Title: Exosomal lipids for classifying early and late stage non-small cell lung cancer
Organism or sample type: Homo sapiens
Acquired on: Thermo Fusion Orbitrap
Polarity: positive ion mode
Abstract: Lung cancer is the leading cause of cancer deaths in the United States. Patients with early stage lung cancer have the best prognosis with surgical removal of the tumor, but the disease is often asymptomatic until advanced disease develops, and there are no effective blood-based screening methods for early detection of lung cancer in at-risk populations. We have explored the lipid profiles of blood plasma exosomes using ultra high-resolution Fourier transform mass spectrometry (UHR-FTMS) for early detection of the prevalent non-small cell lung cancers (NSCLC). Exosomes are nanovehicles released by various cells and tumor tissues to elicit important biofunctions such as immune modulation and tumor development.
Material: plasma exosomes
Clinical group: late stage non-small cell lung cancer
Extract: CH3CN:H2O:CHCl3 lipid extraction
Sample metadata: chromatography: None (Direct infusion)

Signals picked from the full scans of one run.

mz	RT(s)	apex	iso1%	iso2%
796.739	527	3.7e5	-	-
697.658	527	1.6e5	-	-
1531.345	527	1.6e5	-	-
790.692	527	1.5e5	-	-
898.786	532	3.9e6	-	-
903.820	532	3.6e6	-	-
761.588	532	2.5e6	-	-
924.801	532	1.2e6	-	-
813.619	532	6.7e5	-	-
620.746	532	2.3e5	-	-
916.833	532	1.7e5	-	-
733.557	532	1.6e5	-	-
914.817	532	1.6e5	-	-
952.833	532	1.5e5	-	-
1195.821	532	1.3e5	-	-
879.741	538	2.1e6	-	-
711.548	538	1.6e5	-	-
624.847	538	1.5e5	-	-
894.703	543	1.5e5	-	-
946.786	543	1.3e5	-	-
905.757	548	8.3e5	-	-
907.772	548	7.1e5	-	-
782.558	548	1.6e5	-	-
820.739	554	1.4e6	-	-
898.610	554	1.2e5	-	-
813.620	559	5.7e5	-	-
565.362	559	1.4e5	-	-
766.505	565	2.5e5	-	-
949.805	565	1.5e5	-	-
601.645	570	1.6e5	-	-
881.835	570	1.5e5	-	-
836.616	575	3.7e5	-	-
665.461	575	1.5e5	-	-
606.070	581	1.6e5	-	-
524.361	581	1.5e5	-	-
518.321	586	1.8e5	-	-
1500.374	586	1.2e5	-	-
601.394	591	1.7e5	-	-
333.283	591	1.6e5	-	-
590.889	602	1.5e5	-	-
898.786	608	3.7e6	-	-
879.741	608	1.9e6	-	-
820.739	613	1.3e6	-	-
